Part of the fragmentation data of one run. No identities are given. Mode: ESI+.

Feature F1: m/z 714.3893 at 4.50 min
m_z = [714.3849,697.3566,137.0615,155.0696,521.2609,305.1870,698.3707,305.1557,237.1350,264.9747,477.2563,133.0854,667.5525,695.3348]
intensity = [100.0,39.3,35.6,34.8,33.0,31.8,30.3,29.2,26.2,23.2,22.5,22.1,21.7,21.4]

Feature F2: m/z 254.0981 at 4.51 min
m_z = [172.0901,254.0982,214.1231,161.0223,243.0830,99.1154,212.1843,195.0075,214.0038,112.1148,194.0952,245.1080,125.0575,180.9115]
intensity = [100.0,61.1,60.3,54.0,52.4,50.8,46.8,45.2,45.2,43.7,42.1,42.1,40.5,38.9]

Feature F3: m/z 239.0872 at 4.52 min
m_z = [239.0882,179.1243,178.1280,87.0437,198.9664,198.2128,95.0880,194.1283,125.0597,179.1004,223.0751,220.1395,223.1701,175.8878]
intensity = [100.0,15.5,12.5,12.4,11.2,10.5,9.4,8.2,8.0,7.7,7.7,6.6,5.9,1.0]

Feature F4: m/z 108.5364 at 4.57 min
m_z = [87.0036,79.0152,96.0091,88.0229,99.0144,97.9918]
intensity = [100.0,95.6,95.6,83.8,76.5,75.0]

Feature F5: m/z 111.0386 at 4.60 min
m_z = [97.0266,96.0111,81.9398,88.0211,87.0038,96.9327]
intensity = [100.0,66.4,51.4,45.0,32.2,12.1]

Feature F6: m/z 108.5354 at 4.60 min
m_z = [90.9489,78.0006,88.0229,98.0141]
intensity = [100.0,80.6,70.8,66.7]

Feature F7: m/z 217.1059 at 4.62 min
m_z = [217.1035,135.0766,166.0917,173.0784,155.0669,128.9489,195.1131,174.0788,188.1320,111.0437,162.9985,200.1630,204.1170,199.9942]
intensity = [100.0,29.1,29.1,27.7,27.2,26.3,25.3,24.9,24.4,23.5,22.5,22.5,22.5,20.7]

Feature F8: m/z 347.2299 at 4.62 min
m_z = [287.1967,303.0261,347.2288,288.2016,158.1220,278.8928,328.2858,216.1409,161.0199,306.8807,247.0884,213.1498,216.0882,107.0870]
intensity = [100.0,32.9,31.0,26.7,26.0,25.6,25.2,24.4,24.0,24.0,22.5,18.6,18.6,18.2]

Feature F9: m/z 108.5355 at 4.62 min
m_z = [98.5120,108.5352,97.5129,102.9941,99.7041]
intensity = [100.0,42.1,30.4,11.7,8.2]

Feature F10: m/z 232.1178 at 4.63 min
m_z = [172.1016,196.0722,106.0691,143.9893,208.0838,217.1064,109.1001,159.0784,175.1033,132.0578,128.1082,97.1364,173.0836,208.8502]
intensity = [100.0,47.0,45.5,45.5,43.2,42.4,41.7,39.4,39.4,33.3,30.3,28.8,28.8,22.7]

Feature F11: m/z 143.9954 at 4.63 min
m_z = [121.9642,84.9573,80.0150,143.9934,102.9679,122.0173,104.0053,125.0957,93.0348]
intensity = [100.0,86.8,85.7,70.3,68.1,61.5,60.4,45.0,39.6]

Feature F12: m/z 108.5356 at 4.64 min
m_z = [98.5117,87.0046,93.3304,98.0142,97.5146]
intensity = [100.0,37.4,35.0,31.0,28.6]

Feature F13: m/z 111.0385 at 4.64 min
m_z = [88.0203,97.0052,106.0098,97.0248,99.0147,96.0034]
intensity = [100.0,54.7,52.1,47.9,47.9,8.5]

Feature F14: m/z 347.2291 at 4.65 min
m_z = [287.1988,288.2035,287.2643,226.2158,310.0405,93.0694,211.0393,151.0952,175.0796,232.0565,347.2286,186.0221,153.0957,290.0236]
intensity = [100.0,40.2,27.1,24.2,24.2,22.1,21.7,21.3,21.3,20.5,20.5,19.3,18.8,18.4]

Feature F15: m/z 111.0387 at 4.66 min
m_z = [88.0229,91.0248,79.0170,97.0149,99.0105,87.0057,100.0268]
intensity = [100.0,57.0,52.3,48.4,46.9,43.8,23.4]

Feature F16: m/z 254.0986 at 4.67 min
m_z = [172.1001,125.1420,171.9894,237.1441,97.1011,195.1321,123.0824,158.0594,179.1803,153.1226,183.9158,194.0509,231.9291]
intensity = [100.0,66.7,62.9,61.9,54.3,52.4,50.5,49.5,49.5,41.9,36.2,18.1,13.3]

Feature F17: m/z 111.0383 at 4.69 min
m_z = [99.0144,97.0305,106.0383,88.0211,100.0318,79.0187,86.9389,104.9786,87.0020]
intensity = [100.0,97.3,92.0,85.4,81.3,80.0,78.7,61.3,52.0]

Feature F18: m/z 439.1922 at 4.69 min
m_z = [439.1926,201.0723,137.0708,238.0664,380.3685,332.2596,194.9380,251.9554,308.0936,198.1430,437.0695,404.3021,386.8473,362.1452]
intensity = [100.0,6.6,4.4,4.4,4.4,4.2,4.1,4.1,4.0,3.5,3.5,3.4,3.3,3.2]

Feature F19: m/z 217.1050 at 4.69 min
m_z = [217.1056,193.0994,155.0718,173.0782,151.9221,158.0814,177.9451,199.1236,159.0406,127.0708,158.9980,130.0845,191.0139,188.1509]
intensity = [100.0,35.7,34.1,31.3,30.8,30.8,30.2,26.9,22.0,21.4,21.4,19.8,19.8,17.0]

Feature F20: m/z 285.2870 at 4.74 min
m_z = [240.2307,285.2888,241.2338,89.0574,240.2893,266.0599,183.1671,276.9837,99.0422,239.2396,85.9538,209.1519,257.9354,176.9997]
intensity = [100.0,78.8,23.1,5.5,5.3,5.3,5.0,4.8,4.6,4.6,4.5,4.5,4.2,4.0]

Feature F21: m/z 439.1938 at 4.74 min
m_z = [439.1941,175.9539,140.0614,277.8081,404.7101,319.2825,192.0402,181.0880,100.0736,343.1825,223.0961,240.2298,413.2084,437.2583]
intensity = [100.0,14.3,13.5,12.4,12.4,11.8,11.7,11.1,10.7,10.5,10.3,10.2,9.8,9.6]

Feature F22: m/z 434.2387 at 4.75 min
m_z = [245.1401,365.2721,415.0532,240.2443,363.1106,425.2849,216.0473,292.1636,393.3059,361.2002,173.0862,333.1989,76.8950,84.0186]
intensity = [100.0,74.3,67.9,61.5,57.8,57.8,54.1,53.2,50.5,49.5,47.7,47.7,46.8,46.8]

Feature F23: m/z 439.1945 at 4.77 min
m_z = [439.1947,405.1423,188.1020,415.2964,113.0936,225.0631,382.2439,206.0871,347.1011,381.7813,223.1437,239.0860,123.1134,398.2575]
intensity = [100.0,51.9,48.9,48.1,46.6,45.8,45.0,42.7,42.7,37.4,36.6,35.9,35.1,35.1]

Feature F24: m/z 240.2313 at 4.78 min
m_z = [240.2312,220.1486,166.0738,217.1152,95.0804,163.0773,184.0589,123.0759,170.0994,211.1202,172.0905,183.1699,195.1686,121.0990]
intensity = [100.0,27.8,26.3,23.5,22.8,22.8,22.1,19.6,19.2,17.8,15.7,15.7,14.9,12.8]

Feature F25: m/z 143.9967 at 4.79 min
m_z = [84.9599,103.9567,143.9988,131.9600,125.9685,128.1105,121.9625,83.0901,83.0195]
intensity = [100.0,78.8,71.2,69.7,68.2,68.2,66.7,62.1,60.6]

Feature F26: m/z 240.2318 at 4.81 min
m_z = [240.2281,98.1047,196.1223,158.0820,198.0591,87.0558,163.0848,198.1430,223.1258,87.9931,182.1757]
intensity = [100.0,37.7,35.8,35.2,30.8,27.0,27.0,25.2,20.1,8.8,3.8]

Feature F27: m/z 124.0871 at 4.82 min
m_z = [124.0861,100.0325,105.9320,101.0304,93.0214,88.0192]
intensity = [100.0,51.9,29.8,26.5,22.9,3.7]

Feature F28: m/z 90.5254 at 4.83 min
m_z = [88.0218,79.0205,90.5248]
intensity = [100.0,39.5,26.1]

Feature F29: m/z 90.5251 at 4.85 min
m_z = [88.0230,80.3514,79.0205,88.1293,88.0789,79.5001]
intensity = [100.0,42.8,38.3,29.2,26.6,11.7]

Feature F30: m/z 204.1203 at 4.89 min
m_z = [141.0961,144.0988,105.0703,161.9723,143.9917,98.9848,163.0036,162.0128,174.0893,186.9967,158.0795]
intensity = [100.0,100.0,81.2,81.2,71.0,63.8,63.8,59.4,58.0,52.2,50.7]

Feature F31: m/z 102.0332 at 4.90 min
m_z = [88.0233,79.0182,97.0276,84.9780,100.0219]
intensity = [100.0,37.8,31.6,22.3,12.5]

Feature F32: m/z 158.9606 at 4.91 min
m_z = [135.0280,157.0713,140.1108,142.0849,147.9666,141.9569,137.1197,139.0164,101.9958]
intensity = [100.0,92.1,90.5,88.9,85.8,73.0,58.7,47.6,9.5]

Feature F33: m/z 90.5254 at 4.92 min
m_z = [88.0211,79.0174]
intensity = [100.0,56.9]

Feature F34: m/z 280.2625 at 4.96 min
m_z = [280.2587,109.1042,121.8396,263.1304,262.2559,236.0923,216.9688,263.1949,221.9782,129.0324,250.2542,278.2458,223.1318,242.9437]
intensity = [100.0,58.5,50.4,47.4,43.7,42.2,40.0,31.9,29.6,28.1,26.7,26.7,23.0,22.2]

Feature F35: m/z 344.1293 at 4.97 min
m_z = [344.1292,155.0725,251.0786,240.2326,214.0795,259.0862,300.1448,241.2734,273.0561,163.0189,241.2350,342.0420,173.0784,181.1202]
intensity = [100.0,54.7,28.9,17.8,14.7,14.5,14.5,14.1,13.2,13.0,12.8,12.8,12.4,11.7]

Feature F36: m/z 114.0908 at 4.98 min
m_z = [114.0921,106.2658]
intensity = [100.0,18.3]

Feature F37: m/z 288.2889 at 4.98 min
m_z = [288.2916,269.1429,97.1031,111.1151,104.0783,216.2052,211.0364,248.0049,247.8734,106.0814,199.0396,175.0428,97.9866,220.9427]
intensity = [100.0,28.9,22.1,19.3,18.6,18.6,18.2,18.2,17.9,17.5,17.1,16.8,15.4,14.3]

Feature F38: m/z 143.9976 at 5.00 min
m_z = [121.9638,131.9601,103.9566,125.9863]
intensity = [100.0,64.7,59.8,52.9]

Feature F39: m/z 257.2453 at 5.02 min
m_z = [257.2430,111.1193,219.0792,237.1902,239.1536,230.1374,103.0728,237.2361,95.0842,173.1516,118.0946,217.9742,184.1478,133.0809]
intensity = [100.0,44.7,42.1,37.1,37.1,35.8,35.2,35.2,34.0,34.0,32.7,31.4,29.6,28.9]

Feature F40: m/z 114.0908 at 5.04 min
m_z = [114.0907,97.0267]
intensity = [100.0,7.9]

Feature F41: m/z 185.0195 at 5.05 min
m_z = [144.0036,179.9769,172.1225,162.9732,175.0270,125.0932,180.0116]
intensity = [100.0,42.6,39.7,32.6,29.8,24.1,24.1]

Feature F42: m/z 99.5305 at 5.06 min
m_z = [88.0220,97.0267,97.0423]
intensity = [100.0,49.7,37.1]

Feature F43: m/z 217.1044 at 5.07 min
m_z = [217.1058,173.0783,174.9533,183.1429,176.9680,198.0899,176.0568,192.0375,176.9970,198.0004,188.1292,193.9901,207.1157,194.9881]
intensity = [100.0,42.7,25.1,25.1,24.7,24.2,23.8,22.9,20.3,18.5,16.7,16.3,16.3,13.2]

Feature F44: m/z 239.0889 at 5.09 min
m_z = [239.0882,172.1096,197.1092,85.0605,85.1027,199.9522,217.1153,158.0796,199.0088]
intensity = [100.0,32.3,26.9,21.2,19.2,18.1,17.3,15.0,12.3]

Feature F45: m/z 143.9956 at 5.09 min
m_z = [131.9584,125.9842,84.9599,103.0749,102.9699,121.9779,126.9948]
intensity = [100.0,87.4,61.0,57.9,52.6,41.1,32.6]

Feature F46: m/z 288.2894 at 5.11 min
m_z = [288.2892,270.2868,161.1841,175.0403,249.0706,129.0890,76.0034,183.0732,272.2798,127.1360,204.0434,156.1387,106.0856,245.0866]
intensity = [100.0,46.5,41.9,41.3,41.3,40.6,40.0,34.8,34.2,29.7,29.0,28.4,27.1,27.1]

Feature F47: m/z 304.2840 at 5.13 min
m_z = [304.2827,286.2776,285.2799,219.1676,264.1537,257.2593,285.2027,175.1376,184.0751,256.2649,286.0964,248.2461,268.2632,193.0665]
intensity = [100.0,34.2,24.1,19.4,18.2,17.2,16.3,15.7,15.4,15.1,14.7,14.4,13.8,12.9]

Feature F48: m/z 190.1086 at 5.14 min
m_z = [130.0853,185.9652,190.1057,144.0609,105.8768,124.0261,146.0145,172.9791,182.0605,154.9436,168.0884,130.9954]
intensity = [100.0,45.8,38.0,35.7,33.0,32.4,31.8,25.1,25.1,20.7,11.7,5.0]

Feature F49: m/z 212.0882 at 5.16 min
m_z = [212.0866,178.9810,182.1088,155.9921,152.0448,125.0532,149.0569,166.0815,169.9880,171.1356,134.0091,119.0515,190.9647]
intensity = [100.0,53.3,51.7,48.3,45.0,40.0,35.0,35.0,32.5,31.7,30.0,29.2,26.7]

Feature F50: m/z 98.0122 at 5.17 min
m_z = [90.5249,74.9964,98.0122,87.0021,87.6430]
intensity = [100.0,59.5,57.8,56.0,5.2]

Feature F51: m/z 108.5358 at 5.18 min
m_z = [86.0055,87.0002,88.0211,97.9886,90.9471]
intensity = [100.0,75.3,72.7,71.4,52.0]

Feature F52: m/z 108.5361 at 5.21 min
m_z = [98.5106,97.5137,98.0129,78.0042]
intensity = [100.0,32.0,29.0,28.1]

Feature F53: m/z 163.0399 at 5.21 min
m_z = [163.0406,156.9842,125.9886,155.1415,116.9675,105.0927,126.9924,129.0460,143.9940,135.9699,139.9791]
intensity = [100.0,30.6,27.7,26.0,24.7,23.8,18.7,15.3,11.9,9.4,8.9]

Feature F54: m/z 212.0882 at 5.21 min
m_z = [212.0909,150.0072,130.0853,197.1119,95.0842,196.1279,133.9676,170.9613,175.0401,175.1532,152.9702,200.0673,151.9344,125.9819]
intensity = [100.0,43.7,40.4,37.7,36.4,36.4,35.1,35.1,30.5,30.5,28.5,28.5,25.8,25.2]

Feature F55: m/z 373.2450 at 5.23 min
m_z = [313.2126,314.2144,373.2442,312.2277,175.0981,298.2692,234.8021,291.1928,140.0685,315.2191,315.1014,313.2491,239.1414,244.0605]
intensity = [100.0,46.9,34.9,26.1,24.2,17.9,17.6,17.6,17.0,16.7,16.4,16.0,15.1,15.1]

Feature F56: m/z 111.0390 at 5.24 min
m_z = [99.0118,88.0212,77.9989,109.0420,97.0274,87.0030,96.0082]
intensity = [100.0,74.5,70.4,68.4,65.3,63.3,55.1]

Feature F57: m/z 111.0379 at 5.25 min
m_z = [87.0058,109.0171,83.0629,83.0466,100.0319,99.9564]
intensity = [100.0,79.6,67.7,57.0,55.9,41.9]

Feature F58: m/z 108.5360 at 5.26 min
m_z = [88.0193,86.9743]
intensity = [100.0,45.8]

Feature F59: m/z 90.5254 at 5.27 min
m_z = [85.5213,88.0226,79.0187,88.5254,88.6339,87.9763,88.1704]
intensity = [100.0,81.8,71.4,64.9,32.4,26.0,26.0]

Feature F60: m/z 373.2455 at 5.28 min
m_z = [313.2147,373.2465,314.2198,371.2328,331.2278,316.0653,194.0454,268.2661,320.0680,147.0708,217.0682,333.1435,358.1577,255.2415]
intensity = [100.0,47.5,26.8,16.1,15.3,13.7,13.5,12.3,11.9,11.3,11.3,11.3,11.1,10.7]

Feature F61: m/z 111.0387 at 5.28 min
m_z = [97.0267,87.0028,96.8916,100.0139,99.0126,100.0318,93.0348,79.0170,88.0230,98.9591,101.0604,100.1014,99.9762]
intensity = [100.0,93.7,89.9,86.1,78.5,70.9,68.4,62.0,55.7,43.0,35.4,22.8,12.7]

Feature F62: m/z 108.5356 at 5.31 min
m_z = [98.0102,87.0042,97.0384,99.0006,104.0357]
intensity = [100.0,68.8,52.8,28.3,21.7]

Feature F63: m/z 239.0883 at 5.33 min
m_z = [239.0889,194.0871,172.0965,221.1882,178.0779,203.1469,133.0878,158.0771]
intensity = [100.0,20.1,18.8,16.9,16.3,14.1,13.1,11.2]

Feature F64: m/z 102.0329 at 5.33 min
m_z = [88.0223,99.5291,90.5249,79.0188,97.5306,92.7322,95.2103]
intensity = [100.0,89.6,84.6,26.9,25.8,14.3,3.3]

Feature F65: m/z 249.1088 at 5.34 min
m_z = [249.1063,207.1387,175.1270,209.9290,81.0676,203.9353,227.0674,227.9803,203.1355,189.0848]
intensity = [100.0,22.3,21.7,17.5,15.9,15.5,14.2,11.3,11.0,10.4]

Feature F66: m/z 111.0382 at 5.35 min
m_z = [79.0188,100.0339,97.0287,88.0249,96.0053,109.0212,79.0771]
intensity = [100.0,91.3,71.2,70.0,53.8,25.0,20.0]

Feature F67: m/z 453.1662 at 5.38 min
m_z = [453.1661,393.2275,394.3044,413.2412,229.1104,351.9811,367.9073,414.8430,127.0732,173.0732,137.1384,318.9312,355.2146,229.9296]
intensity = [100.0,23.1,22.2,21.0,19.1,19.1,18.5,18.5,17.9,17.9,16.4,16.1,16.1,15.7]

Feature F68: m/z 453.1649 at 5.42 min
m_z = [230.0318,239.2028,418.2954,172.0677,114.0511,284.2163,239.0859,436.1891,387.0508,338.1083,163.1432,280.9081,393.3020,424.2402]
intensity = [100.0,100.0,88.9,80.2,77.8,77.8,74.1,72.8,70.4,67.9,66.7,66.7,66.7,66.7]

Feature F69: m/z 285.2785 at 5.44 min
m_z = [285.2755,203.1637,223.0367,278.1429,191.1844,137.1337,135.1181,207.0012,240.2739,117.0836,103.0788,155.1093,181.0586,244.1194]
intensity = [100.0,39.4,39.4,38.8,37.6,32.9,32.3,32.3,31.2,30.6,29.4,28.8,26.5,25.9]

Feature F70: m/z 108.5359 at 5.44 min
m_z = [97.0269,98.0170,86.9983,107.0171,96.0072]
intensity = [100.0,100.0,93.3,87.8,82.4]

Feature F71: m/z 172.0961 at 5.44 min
m_z = [148.9800,153.0981,139.9884,110.9726,89.9413,131.9276]
intensity = [100.0,76.2,70.0,62.5,57.5,55.0]

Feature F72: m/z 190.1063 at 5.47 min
m_z = [190.1044,130.9545,105.9627,156.0094,130.0836,161.1208,163.1027,180.0490,87.0456,165.9585,149.0204,167.9569,162.0305,149.9489]
intensity = [100.0,58.5,51.1,49.6,48.9,47.4,44.4,42.2,40.0,40.0,34.8,34.1,31.9,30.4]

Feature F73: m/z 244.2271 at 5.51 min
m_z = [188.0121,172.0931,185.0689,234.0716,225.0543,126.9365,217.0713,109.0960,227.1167,164.0739,215.1192,146.9528,227.1976,154.0762]
intensity = [100.0,98.3,98.3,98.3,91.6,90.0,86.6,79.9,76.7,75.0,73.3,65.0,61.7,55.0]

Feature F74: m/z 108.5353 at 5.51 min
m_z = [98.5119,97.5120,99.5275,98.4792,99.0126]
intensity = [100.0,65.5,60.0,57.3,40.9]

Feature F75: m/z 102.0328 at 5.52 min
m_z = [97.0267,88.0221,79.0161,84.9725,91.0287]
intensity = [100.0,97.1,89.0,42.7,41.9]

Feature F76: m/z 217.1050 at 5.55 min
m_z = [217.1075,191.1486,82.9433,177.0764,146.0792,190.0865,90.9774]
intensity = [100.0,41.5,34.7,26.5,25.9,23.1,19.7]

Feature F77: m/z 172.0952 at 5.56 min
m_z = [107.0870,148.9750,172.0990,146.0239,140.9450,170.0967,130.9668,153.9478,134.9564,90.9016,150.9070,107.9424,114.0936,154.9632]
intensity = [100.0,97.4,87.7,60.5,59.7,48.2,47.4,46.5,45.6,44.7,43.0,39.5,36.0,35.1]

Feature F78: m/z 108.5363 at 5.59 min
m_z = [98.5114,87.0020,99.5126,107.0212,96.0053]
intensity = [100.0,63.9,30.4,23.0,5.2]

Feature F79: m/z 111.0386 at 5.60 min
m_z = [87.0047,97.0278,79.0163,88.0248,97.0110,109.0212,100.0776,74.9722,99.0857,99.9782]
intensity = [100.0,92.4,61.1,49.6,47.3,44.3,42.7,40.5,22.9,18.3]

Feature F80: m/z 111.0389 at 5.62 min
m_z = [97.0278,102.0320,79.0152,99.0115,100.0478,109.0357,88.0243,88.9992]
intensity = [100.0,97.3,82.7,74.7,68.0,65.3,46.7,18.7]

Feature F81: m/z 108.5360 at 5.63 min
m_z = [106.0302,98.0122]
intensity = [100.0,72.2]

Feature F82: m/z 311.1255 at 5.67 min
m_z = [311.1240,142.9406,93.0750,199.1516,247.2320,97.0677,107.0818,251.1168,309.0818,101.0623,309.1447,165.0556,272.1547,278.8760]
intensity = [100.0,25.5,20.5,17.7,17.2,15.1,14.1,14.1,12.0,11.1,11.1,10.9,10.4,8.7]

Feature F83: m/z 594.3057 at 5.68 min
m_z = [311.1262,312.1288,559.3285,276.9274,310.8843,311.1585,189.9768,223.1375,477.2214,327.1110,142.9367,275.1307,329.1328,423.0289]
intensity = [100.0,20.3,13.9,12.5,11.8,11.7,10.8,10.3,9.0,8.6,8.3,8.3,7.8,7.6]

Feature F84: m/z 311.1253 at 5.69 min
m_z = [311.1240,142.9380,165.1322,208.1440,144.9368,248.1675,271.2503,219.1026,260.2328,293.2042,295.2262,249.9872,253.2477,268.2368]
intensity = [100.0,27.5,14.3,13.6,13.4,13.2,12.3,11.0,11.0,10.2,9.7,9.5,9.3,9.3]

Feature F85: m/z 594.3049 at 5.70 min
m_z = [311.1268,312.1244,292.9013,329.0894,125.0953,277.1723,142.9387,531.3702,95.0106,291.1281,233.1083,310.8038,591.3444,329.3347]
intensity = [100.0,79.1,28.8,28.8,27.5,26.2,24.9,24.9,24.5,24.5,23.1,23.1,22.7,22.3]

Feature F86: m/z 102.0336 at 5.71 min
m_z = [79.0165,88.0213,91.0229,90.0960]
intensity = [100.0,37.9,33.5,31.1]

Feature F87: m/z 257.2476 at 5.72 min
m_z = [257.2438,239.1635,240.2669,101.0604,204.1226,190.1030,117.0879,165.1246,149.1296,187.1680,121.0990,213.1875,100.1233,111.1130]
intensity = [100.0,84.1,77.3,76.1,68.2,60.2,52.3,50.0,47.7,44.3,40.9,36.4,31.8,19.3]

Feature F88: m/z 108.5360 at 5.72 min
m_z = [87.0046,98.0141,74.9017]
intensity = [100.0,64.3,25.0]

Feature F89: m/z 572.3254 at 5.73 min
m_z = [289.1411,115.9677,296.2143,120.9565,213.0395,139.1125,273.0213,473.2305,307.1349,331.1809,290.1590,349.0519,361.1550,371.0365]
intensity = [100.0,30.8,28.4,27.9,27.9,26.4,26.4,26.4,25.9,25.9,25.4,25.4,25.4,25.4]

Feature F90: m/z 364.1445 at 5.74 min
m_z = [342.1339,136.9234,107.0850,341.1271,349.1851,322.2342,100.0756,183.0785,172.9477,133.0878,340.1586,207.1015,330.0315,359.1401]
intensity = [100.0,84.2,81.6,81.6,81.6,80.3,73.7,71.0,68.4,65.8,64.5,56.6,54.0,54.0]

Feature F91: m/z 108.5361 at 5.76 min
m_z = [98.5097,87.0002,99.5096,99.5294]
intensity = [100.0,57.5,56.6,41.7]

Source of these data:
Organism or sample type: Homo sapiens
Mass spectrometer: maXis
Study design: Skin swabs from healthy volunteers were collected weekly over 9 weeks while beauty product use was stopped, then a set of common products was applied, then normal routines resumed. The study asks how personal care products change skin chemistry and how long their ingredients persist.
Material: skin swab, Arm
Method: C18 positive ESI, maXis Q-TOF
Clinical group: healthy
Time: week 0
Treatment: personal products before study
Project: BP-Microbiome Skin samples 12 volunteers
